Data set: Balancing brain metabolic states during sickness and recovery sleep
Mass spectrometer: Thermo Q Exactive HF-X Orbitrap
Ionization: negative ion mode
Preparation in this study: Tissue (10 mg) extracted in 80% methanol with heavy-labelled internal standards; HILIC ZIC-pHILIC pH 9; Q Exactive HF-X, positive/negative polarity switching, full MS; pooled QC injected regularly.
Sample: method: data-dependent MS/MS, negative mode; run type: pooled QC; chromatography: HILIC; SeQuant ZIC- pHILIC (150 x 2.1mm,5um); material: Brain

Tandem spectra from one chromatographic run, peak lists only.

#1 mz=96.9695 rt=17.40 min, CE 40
# Peak m/z	Abundance
78.9590	999
96.9696	166
78.9664	133

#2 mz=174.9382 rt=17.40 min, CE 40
# Peak m/z	Abundance
156.9460	999
78.9590	416

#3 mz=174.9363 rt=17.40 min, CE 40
# Peak m/z	Abundance
156.9460	999
78.9590	418

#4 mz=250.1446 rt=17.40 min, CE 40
# Peak m/z	Abundance
250.1447	999
231.8741	314
78.9590	233
216.8507	171
178.0508	124
179.0577	47
231.1367	47
244.8567	41
218.1184	34

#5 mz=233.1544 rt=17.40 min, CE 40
# Peak m/z	Abundance
233.1547	999
78.9588	139

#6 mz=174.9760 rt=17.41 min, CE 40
# Peak m/z	Abundance
156.9460	999
78.9590	426

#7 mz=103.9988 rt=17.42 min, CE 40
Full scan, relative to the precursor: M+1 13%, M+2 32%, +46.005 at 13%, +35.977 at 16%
# Peak m/z	Abundance
60.0088	999
81.7877	813

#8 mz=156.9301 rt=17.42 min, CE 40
# Peak m/z	Abundance
78.9590	999

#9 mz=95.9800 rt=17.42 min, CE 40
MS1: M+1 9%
# Peak m/z	Abundance
77.9696	999
78.9590	643
95.9801	401
84.0865	30

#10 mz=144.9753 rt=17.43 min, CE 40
# Peak m/z	Abundance
101.0609	999
83.0501	449
99.0814	226
71.0498	150

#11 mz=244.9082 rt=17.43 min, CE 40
# Peak m/z	Abundance
244.9080	999
78.9590	48
177.8022	36
184.1286	34
161.0662	33

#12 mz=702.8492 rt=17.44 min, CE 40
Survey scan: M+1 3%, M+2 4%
# Peak m/z	Abundance
174.9565	999
156.9459	522
350.9208	353
78.9590	64
625.6114	21
437.5138	21
191.1519	20

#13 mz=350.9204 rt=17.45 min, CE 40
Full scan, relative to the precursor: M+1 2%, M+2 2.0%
# Peak m/z	Abundance
174.9566	999
156.9460	666
78.9589	159

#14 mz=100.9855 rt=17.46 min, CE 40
# Peak m/z	Abundance
56.9955	999
96.9494	395
54.0639	368

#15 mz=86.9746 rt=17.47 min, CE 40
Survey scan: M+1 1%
# Peak m/z	Abundance
78.9590	999

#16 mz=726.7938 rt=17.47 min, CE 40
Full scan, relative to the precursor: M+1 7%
# Peak m/z	Abundance
374.8689	999
356.8568	459
550.8328	268
278.8686	205
156.9459	141
338.8571	133
78.9589	91
276.8886	79
174.9568	50

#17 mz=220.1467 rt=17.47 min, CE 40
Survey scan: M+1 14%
# Peak m/z	Abundance
220.1466	999
205.1233	278
148.0530	67
55.0360	19
55.0386	15
136.1383	12
101.0299	12
60.9730	11
119.8777	11
79.0817	11
147.1177	10

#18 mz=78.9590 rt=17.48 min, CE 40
# Peak m/z	Abundance
78.9590	999

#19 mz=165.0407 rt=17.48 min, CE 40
# Peak m/z	Abundance
149.0094	999
121.0294	380
165.0407	217
74.9905	101
79.9572	72
91.0217	36
93.0013	34
150.0320	26
78.9590	25
93.0341	23

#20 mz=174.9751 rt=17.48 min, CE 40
# Peak m/z	Abundance
156.9460	999
78.9590	420

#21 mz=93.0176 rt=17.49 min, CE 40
# Peak m/z	Abundance
74.9907	999
76.9876	716
73.0115	601
65.0396	347

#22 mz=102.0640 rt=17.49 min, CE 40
# Peak m/z	Abundance
102.0640	999
73.0293	345
72.0429	93

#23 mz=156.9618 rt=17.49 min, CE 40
# Peak m/z	Abundance
78.9590	999

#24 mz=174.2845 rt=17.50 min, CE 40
# Peak m/z	Abundance
156.9458	999
78.9589	403

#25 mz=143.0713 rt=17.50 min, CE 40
# Peak m/z	Abundance
143.0718	999
99.9257	735

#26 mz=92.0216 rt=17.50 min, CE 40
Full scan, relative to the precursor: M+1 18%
# Peak m/z	Abundance
75.9901	999
74.9907	328
92.0204	188
75.9942	153
65.0144	91
59.9670	71
60.9666	64

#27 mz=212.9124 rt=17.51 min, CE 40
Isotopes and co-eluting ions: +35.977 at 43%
# Peak m/z	Abundance
78.9590	999
212.9126	204
94.9902	28

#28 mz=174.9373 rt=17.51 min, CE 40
# Peak m/z	Abundance
156.9460	999
78.9590	379

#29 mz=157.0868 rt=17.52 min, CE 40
# Peak m/z	Abundance
78.9590	999

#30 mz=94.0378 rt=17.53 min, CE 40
# Peak m/z	Abundance
94.0377	999
76.9699	404
78.9589	176
66.0348	97
75.9899	25

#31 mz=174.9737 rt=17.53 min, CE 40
# Peak m/z	Abundance
156.9460	999
78.9590	431

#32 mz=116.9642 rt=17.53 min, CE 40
# Peak m/z	Abundance
99.9257	999
73.0295	88

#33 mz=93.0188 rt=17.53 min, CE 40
# Peak m/z	Abundance
74.9907	999
76.9876	532
73.0115	495
65.0395	329

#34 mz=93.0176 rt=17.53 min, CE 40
# Peak m/z	Abundance
74.9907	999
76.9875	513
73.0115	492
65.0396	322

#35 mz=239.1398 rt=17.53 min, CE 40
# Peak m/z	Abundance
158.9254	999
223.0280	292
239.1407	267
126.0925	161
78.9590	108
91.0221	58
85.0661	44
220.8817	43
74.9907	39
207.0410	38
176.1872	29
92.9748	27
108.0016	26

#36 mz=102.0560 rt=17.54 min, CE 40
# Peak m/z	Abundance
102.0557	999
73.0294	599
81.8862	118

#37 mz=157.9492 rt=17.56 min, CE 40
# Peak m/z	Abundance
78.9590	999
157.9495	854
79.9634	84
80.9631	48

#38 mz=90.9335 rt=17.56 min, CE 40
# Peak m/z	Abundance
74.9907	999
59.9671	55
90.9334	51

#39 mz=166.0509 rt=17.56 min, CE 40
# Peak m/z	Abundance
166.0538	999
79.9573	510
68.9957	155
150.0092	45
136.0526	38
80.9650	31

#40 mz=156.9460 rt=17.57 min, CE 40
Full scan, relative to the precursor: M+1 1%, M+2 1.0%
# Peak m/z	Abundance
78.9590	999
156.9460	922

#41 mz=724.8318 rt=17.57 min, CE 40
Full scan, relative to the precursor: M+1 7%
# Peak m/z	Abundance
174.9566	999
156.9459	663
372.9014	313
78.9589	118
350.9200	64
336.8680	46
661.4569	26
56.0353	22
395.9355	22

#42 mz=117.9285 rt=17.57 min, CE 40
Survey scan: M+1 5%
# Peak m/z	Abundance
117.9285	999
100.9257	228
68.0839	11
71.0362	9

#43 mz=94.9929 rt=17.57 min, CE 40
# Peak m/z	Abundance
76.9700	999
78.9590	482
94.9904	337

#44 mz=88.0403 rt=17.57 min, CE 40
# Peak m/z	Abundance
78.9589	999
80.9632	772
88.0405	711
79.9628	97

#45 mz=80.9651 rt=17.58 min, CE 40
# Peak m/z	Abundance
78.9590	999
80.9652	838
62.9639	53

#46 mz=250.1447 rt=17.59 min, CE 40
# Peak m/z	Abundance
250.1449	999
231.8746	260
78.9590	209
178.0515	128
216.8506	128
244.8569	48
218.1179	45
233.2054	34
179.0579	26
192.7740	20
70.0456	17

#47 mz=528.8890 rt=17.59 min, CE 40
# Peak m/z	Abundance
176.9607	999
173.2133	704
218.9593	702
245.4118	693
112.2962	639
259.6679	626

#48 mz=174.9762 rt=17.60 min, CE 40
# Peak m/z	Abundance
156.9460	999
78.9590	405

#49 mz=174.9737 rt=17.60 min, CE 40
# Peak m/z	Abundance
156.9460	999
78.9590	406

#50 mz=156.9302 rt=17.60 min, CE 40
# Peak m/z	Abundance
78.9590	999

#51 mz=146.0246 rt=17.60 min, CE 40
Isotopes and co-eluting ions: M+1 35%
# Peak m/z	Abundance
146.0246	999
102.0558	46
118.3231	36
71.3339	36
66.7702	35
84.0540	31
108.2637	31
